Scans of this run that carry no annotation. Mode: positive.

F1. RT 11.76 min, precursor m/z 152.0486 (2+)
51.9987, 2 | 59.0486, 48 | 73.0403, 12 | 73.0980, 2 | 86.0719, 46 | 87.0797, 100 | 92.7959, 2 | 107.3945, 2 | 115.4066, 3 | 115.6641, 2 | 119.0687, 8 | 133.8446, 3 | 135.0227, 15 | 152.0488, 60

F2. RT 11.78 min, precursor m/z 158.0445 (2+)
58.0658, 2 | 60.0451, 16 | 70.0294, 21 | 71.0134, 4 | 74.0242, 4 | 88.0399, 100 | 98.0238, 4 | 99.0084, 12 | 116.0342, 5 | 130.0498, 7 | 158.0448, 3

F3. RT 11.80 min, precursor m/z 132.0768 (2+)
87.0559, 4 | 90.0555, 100 | 114.0666, 3 | 132.0769, 67

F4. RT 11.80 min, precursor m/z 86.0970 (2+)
68.0502, 5 | 69.0342, 100 | 86.0970, 2

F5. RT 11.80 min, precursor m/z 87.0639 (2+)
69.0342, 15 | 69.0536, 5 | 70.0375, 100

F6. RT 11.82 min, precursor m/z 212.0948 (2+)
58.0659, 6 | 59.0498, 1 | 70.0657, 1 | 72.0815, 5 | 88.0763, 1 | 90.0920, 4 | 123.0115, 3 | 168.0686, 1 | 212.0951, 100 | 215.4941, 3

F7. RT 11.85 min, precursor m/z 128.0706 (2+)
55.4328, 79 | 74.0740, 84 | 78.0679, 86 | 88.8202, 88 | 97.4000, 84 | 104.1462, 90 | 107.7027, 82 | 110.7642, 86 | 115.2535, 77 | 117.5787, 100 | 148.6501, 88

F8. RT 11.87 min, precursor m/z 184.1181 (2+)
56.0502, 4 | 58.0659, 3 | 60.0816, 25 | 71.0737, 25 | 86.0971, 100 | 98.9847, 48 | 104.1076, 3 | 125.0001, 54

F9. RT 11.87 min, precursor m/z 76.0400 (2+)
75.9379, 3 | 76.0400, 100

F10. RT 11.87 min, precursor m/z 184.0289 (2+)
56.0502, 4 | 58.0659, 3 | 60.0815, 24 | 71.0736, 30 | 86.0970, 100 | 98.9846, 48 | 104.1074, 4 | 125.0000, 53

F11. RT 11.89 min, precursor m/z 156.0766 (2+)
56.0503, 3 | 58.0658, 2 | 81.0454, 2 | 82.0532, 4 | 83.0611, 16 | 93.0454, 11 | 95.0609, 7 | 110.0717, 100 | 156.0769, 27

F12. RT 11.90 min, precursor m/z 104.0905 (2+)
68.0501, 3 | 69.0342, 34 | 86.0607, 24 | 87.0447, 100

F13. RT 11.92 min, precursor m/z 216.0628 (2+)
51.2906, 6 | 52.4463, 5 | 62.0608, 100 | 63.9384, 6 | 88.3564, 5 | 95.9202, 5 | 98.9847, 25 | 117.6319, 5 | 137.8779, 6 | 173.0211, 16 | 175.7253, 6 | 198.0527, 39 | 216.0636, 21 | 219.5031, 10 | 219.5273, 9

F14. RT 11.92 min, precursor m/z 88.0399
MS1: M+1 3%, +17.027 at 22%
65.0496, 3 | 70.0295, 27 | 70.0658, 5 | 71.0383, 12 | 88.0398, 100

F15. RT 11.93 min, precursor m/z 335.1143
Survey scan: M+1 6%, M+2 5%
60.0815, 2 | 71.0737, 5 | 86.0970, 13 | 98.9847, 7 | 125.0001, 12 | 184.0734, 100 | 335.1164, 4

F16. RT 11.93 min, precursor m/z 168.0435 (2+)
59.0485, 6 | 63.2333, 1 | 66.8456, 2 | 108.0119, 7 | 119.0300, 2 | 125.9923, 1 | 126.0223, 46 | 133.8391, 2 | 151.0172, 12 | 157.0802, 2 | 168.0439, 100

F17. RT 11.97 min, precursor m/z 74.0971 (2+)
56.0503, 2 | 60.3534, 1 | 74.0971, 100 | 90.3781, 1

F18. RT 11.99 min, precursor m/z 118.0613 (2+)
55.0299, 17 | 72.0563, 96 | 73.0403, 38 | 76.0400, 100 | 101.0351, 62 | 118.0614, 87

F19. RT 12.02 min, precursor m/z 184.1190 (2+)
56.0502, 4 | 58.0661, 2 | 60.0815, 25 | 71.0737, 25 | 86.0971, 100 | 98.9847, 42 | 104.1075, 4 | 125.0001, 56

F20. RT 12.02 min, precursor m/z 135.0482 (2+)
51.2119, 13 | 74.0244, 96 | 75.0215, 19 | 75.0278, 94 | 88.0398, 25 | 89.0430, 100 | 117.0386, 22 | 135.0483, 13

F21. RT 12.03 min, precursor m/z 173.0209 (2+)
57.0342, 3 | 98.9846, 100

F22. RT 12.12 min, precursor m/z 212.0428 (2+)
58.0659, 81 | 59.0499, 16 | 70.0657, 8 | 72.0815, 63 | 88.0765, 15 | 90.0556, 90 | 90.0920, 47 | 114.0665, 85 | 122.9959, 11 | 123.0113, 39 | 123.9797, 20 | 168.0691, 12 | 194.0327, 14 | 195.0164, 17 | 212.0451, 100 | 215.6806, 8

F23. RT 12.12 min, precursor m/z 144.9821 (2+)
62.9298, 54 | 64.1455, 3 | 100.5295, 4 | 103.9559, 4 | 121.9664, 100 | 144.9821, 7

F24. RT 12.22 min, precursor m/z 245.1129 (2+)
70.0659, 100 | 86.0971, 3 | 112.0509, 20 | 148.0604, 2 | 184.0736, 10 | 210.8922, 3 | 210.9175, 14 | 245.1134, 41 | 264.0394, 6

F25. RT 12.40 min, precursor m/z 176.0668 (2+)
70.0658, 83 | 88.0399, 4 | 113.0713, 32 | 114.0553, 6 | 115.0869, 14 | 116.0709, 6 | 134.0449, 2 | 159.0764, 100 | 176.0665, 11

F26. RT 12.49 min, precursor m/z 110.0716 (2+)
51.2903, 4 | 54.8605, 4 | 56.0502, 18 | 56.5503, 4 | 63.0490, 4 | 81.0452, 7 | 83.0609, 64 | 92.0169, 7 | 93.0453, 46 | 110.0717, 100 | 119.4552, 4 | 129.7030, 4

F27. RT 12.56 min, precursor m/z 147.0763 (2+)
52.5228, 3 | 56.0502, 6 | 56.5596, 3 | 64.9278, 12 | 84.0451, 100 | 89.7563, 3 | 98.5045, 3 | 101.0713, 5 | 103.0406, 3 | 123.9645, 15 | 130.0500, 61 | 136.6552, 3 | 147.0766, 5 | 157.0736, 4

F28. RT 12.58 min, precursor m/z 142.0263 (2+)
88.3518, 45 | 88.3578, 56 | 96.7053, 37 | 115.4066, 44 | 142.0263, 100

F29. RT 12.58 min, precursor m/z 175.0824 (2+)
60.0564, 100 | 70.0295, 10 | 74.0243, 4 | 87.0560, 37 | 98.0242, 5 | 99.0082, 8 | 112.0511, 7 | 115.0502, 6 | 116.0346, 12 | 130.0609, 4 | 133.0608, 6 | 140.0458, 4 | 157.0721, 6 | 158.0561, 30 | 175.0827, 55

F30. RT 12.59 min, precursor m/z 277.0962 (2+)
69.0581, 2 | 70.0659, 100 | 72.0815, 2 | 84.0815, 24 | 97.0890, 4 | 112.0874, 44 | 130.0692, 5 | 130.0865, 9 | 189.1170, 6 | 213.1238, 9 | 213.8486, 6 | 233.1068, 3 | 259.1290, 7 | 277.0976, 19

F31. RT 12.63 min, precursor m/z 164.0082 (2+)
51.7825, 4 | 59.4721, 4 | 64.2127, 3 | 84.0786, 4 | 89.2462, 5 | 97.1951, 3 | 100.5349, 4 | 100.7080, 4 | 102.0551, 5 | 107.0030, 4 | 115.4598, 4 | 117.0757, 8 | 120.9665, 100 | 127.7430, 4 | 157.0818, 4 | 164.0083, 8

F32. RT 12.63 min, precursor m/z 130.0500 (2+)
56.0504, 7 | 63.7852, 2 | 84.0450, 100 | 85.0292, 5 | 87.0570, 2 | 130.0500, 23 | 133.8437, 3 | 149.9689, 2

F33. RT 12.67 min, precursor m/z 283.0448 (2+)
142.0264, 100 | 211.9223, 6

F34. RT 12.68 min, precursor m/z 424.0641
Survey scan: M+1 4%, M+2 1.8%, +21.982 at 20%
142.0265, 100 | 183.9728, 3 | 211.9248, 36 | 221.7749, 3 | 223.8872, 2 | 279.2473, 3 | 283.0455, 81 | 291.0421, 2

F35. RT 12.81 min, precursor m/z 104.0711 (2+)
57.3046, 7 | 58.0659, 8 | 69.0342, 37 | 78.5564, 6 | 79.7691, 6 | 86.0608, 36 | 87.0447, 100 | 88.5398, 7 | 104.0712, 11

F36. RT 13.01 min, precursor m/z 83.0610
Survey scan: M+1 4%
74.1933, 36 | 78.2668, 51 | 83.0609, 100

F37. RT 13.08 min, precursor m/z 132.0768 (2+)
56.5686, 2 | 74.7884, 2 | 76.8515, 2 | 83.4097, 2 | 86.0973, 2 | 87.0559, 3 | 88.3590, 2 | 90.0556, 100 | 132.0769, 67 | 149.9449, 2

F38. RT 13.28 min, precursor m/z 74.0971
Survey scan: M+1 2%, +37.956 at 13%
56.0502, 2 | 56.5471, 1 | 61.8464, 1 | 63.0853, 1 | 69.6080, 1 | 74.0971, 100

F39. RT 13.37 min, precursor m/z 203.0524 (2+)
87.3036, 5 | 151.6966, 5 | 203.0528, 100 | 215.7968, 25 | 215.8220, 10

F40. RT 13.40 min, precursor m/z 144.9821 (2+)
62.9298, 60 | 65.1353, 4 | 77.6716, 4 | 79.8423, 4 | 108.4844, 3 | 115.4043, 4 | 121.9664, 100 | 127.5034, 4 | 130.3315, 4 | 139.9675, 4 | 141.0361, 4 | 144.9823, 8

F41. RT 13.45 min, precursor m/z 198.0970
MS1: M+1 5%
76.0399, 80 | 88.8734, 71 | 95.0609, 100 | 154.1328, 77

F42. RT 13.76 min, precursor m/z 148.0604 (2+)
52.4203, 3 | 55.3415, 3 | 56.0503, 8 | 60.9864, 4 | 62.9459, 4 | 84.0451, 100 | 102.0552, 18 | 122.5482, 4 | 130.0500, 22 | 148.0607, 6

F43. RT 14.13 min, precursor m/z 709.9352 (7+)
56.0502, 4 | 60.0451, 5 | 70.0658, 15 | 84.0452, 8 | 84.0814, 31 | 85.0848, 1 | 86.0969, 4 | 88.0397, 2 | 94.5932, 1 | 101.0714, 2 | 102.0555, 3 | 106.0506, 5 | 129.1024, 12 | 151.0862, 1 | 178.2368, 1 | 226.1173, 1 | 226.2069, 1 | 303.3553, 2 | 461.6293, 1 | 628.3500, 1 | 699.3803, 2 | 702.0673, 2 | 707.5069, 2 | 707.7936, 1 | 707.9355, 1 | 709.9311, 100 | 864.5155, 1 | 1745.4203, 1

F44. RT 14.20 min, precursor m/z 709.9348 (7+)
56.0503, 5 | 60.0452, 8 | 70.0658, 17 | 84.0449, 11 | 84.0814, 38 | 85.0846, 1 | 86.0971, 7 | 88.0396, 1 | 101.0715, 2 | 102.0555, 3 | 106.0505, 6 | 120.0812, 1 | 129.1025, 15 | 226.1181, 1 | 461.6146, 1 | 699.0576, 1 | 699.5018, 2 | 699.6432, 2 | 700.2130, 2 | 703.5124, 2 | 703.6450, 2 | 707.2153, 2 | 707.3554, 2 | 707.4955, 2 | 709.9317, 100 | 2408.7175, 1 | 3155.6521, 1 | 3899.9785, 1

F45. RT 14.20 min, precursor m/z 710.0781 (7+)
56.0502, 4 | 60.0451, 5 | 70.0659, 12 | 84.0451, 7 | 84.0814, 24 | 85.0847, 1 | 86.0967, 3 | 88.0396, 2 | 89.0554, 1 | 101.0710, 1 | 102.0549, 3 | 106.0503, 5 | 129.1027, 10 | 518.1354, 1 | 577.3679, 1 | 628.3232, 1 | 661.5428, 1 | 699.7873, 2 | 700.2023, 2 | 707.3646, 1 | 707.5052, 2 | 707.6437, 2 | 710.0731, 100 | 810.5727, 2 | 1537.6547, 1 | 1771.5227, 1 | 1789.5018, 1 | 2513.4868, 1

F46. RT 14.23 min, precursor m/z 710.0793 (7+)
56.0503, 4 | 60.0452, 5 | 70.0659, 14 | 84.0452, 8 | 84.0814, 30 | 85.0849, 1 | 86.0971, 4 | 101.0712, 1 | 102.0553, 3 | 106.0504, 5 | 129.1025, 13 | 130.1062, 1 | 213.0861, 1 | 226.1183, 1 | 303.3075, 2 | 461.6021, 1 | 699.4825, 2 | 699.6141, 2 | 701.7874, 1 | 701.9232, 2 | 707.3600, 2 | 707.5008, 1 | 710.0748, 100 | 810.9088, 1 | 827.7805, 1 | 1413.7406, 1 | 2254.0398, 1 | 2408.1958, 1

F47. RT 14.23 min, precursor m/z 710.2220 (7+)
56.0503, 2 | 60.0452, 3 | 65.7691, 1 | 70.0659, 11 | 84.0449, 7 | 84.0815, 22 | 85.0846, 2 | 86.0971, 3 | 88.0400, 1 | 102.0551, 2 | 104.0532, 2 | 106.0500, 4 | 115.4057, 1 | 129.1027, 10 | 130.1058, 1 | 556.2540, 1 | 628.3212, 1 | 676.9144, 1 | 699.5859, 2 | 699.9423, 1 | 710.2169, 100 | 1034.2356, 1 | 1361.5282, 1 | 1785.7697, 1 | 2367.0076, 1 | 2408.8279, 1 | 2513.0000, 1 | 3656.9285, 1

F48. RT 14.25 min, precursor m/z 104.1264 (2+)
58.0659, 11 | 59.0737, 4 | 60.0816, 100

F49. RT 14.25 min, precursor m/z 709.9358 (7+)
56.0504, 3 | 60.0452, 4 | 70.0659, 15 | 84.0450, 9 | 84.0814, 29 | 86.0970, 4 | 88.0399, 2 | 101.0713, 1 | 102.0554, 3 | 106.0502, 5 | 115.4046, 1 | 129.0662, 1 | 129.1023, 12 | 185.0920, 1 | 213.0863, 2 | 226.1181, 1 | 461.6058, 1 | 661.3324, 1 | 699.2894, 2 | 701.6326, 1 | 703.5147, 1 | 703.9276, 2 | 705.5075, 2 | 707.3657, 2 | 707.5038, 2 | 707.7791, 2 | 707.9284, 2 | 709.9318, 100

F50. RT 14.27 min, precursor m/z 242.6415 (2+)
58.0659, 28 | 67.0547, 8 | 70.0297, 3 | 70.0659, 5 | 74.0242, 3 | 84.0814, 35 | 88.0399, 43 | 116.0342, 5 | 134.0453, 22 | 153.6128, 17 | 167.1180, 5 | 176.1230, 7 | 185.1284, 38 | 194.6222, 3 | 197.6449, 8 | 224.8969, 6 | 225.1236, 3 | 233.6360, 8 | 234.1297, 14 | 239.7457, 3 | 240.1711, 17 | 242.6423, 100 | 245.1453, 3 | 303.3019, 5 | 306.2179, 14 | 334.2133, 9 | 351.2389, 17 | 369.2502, 22

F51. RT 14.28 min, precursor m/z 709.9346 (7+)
56.0503, 3 | 60.0452, 7 | 70.0659, 16 | 74.0608, 1 | 84.0451, 10 | 84.0815, 30 | 85.0846, 2 | 86.0969, 4 | 88.0399, 1 | 101.0713, 2 | 102.0554, 3 | 106.0505, 6 | 129.1024, 14 | 226.1173, 1 | 262.7736, 1 | 303.3072, 2 | 661.3491, 2 | 661.5401, 2 | 699.3317, 3 | 699.6417, 2 | 703.7867, 1 | 707.4949, 2 | 709.9311, 100 | 810.7399, 2 | 816.2251, 1 | 1951.3970, 1 | 2408.8906, 2 | 3447.5002, 1

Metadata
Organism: Mus musculus
MS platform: Thermo Q Exactive HF hybrid Orbitrap
Sample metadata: material: Retina; extract: 80% methanol; strain: C57BL/6J; treatment: streptozotocin 50 mg/kg/day i.p. P1-P9; method: HILIC; SeQuant ZIC-pHILIC (150 x 2.1mm, 5um); time: postnatal day 10; health: hyperglycemia-associated retinopathy (phase I ROP model)
Title: Postnatal hyperglycemia alters amino acid profile in retinas
Repository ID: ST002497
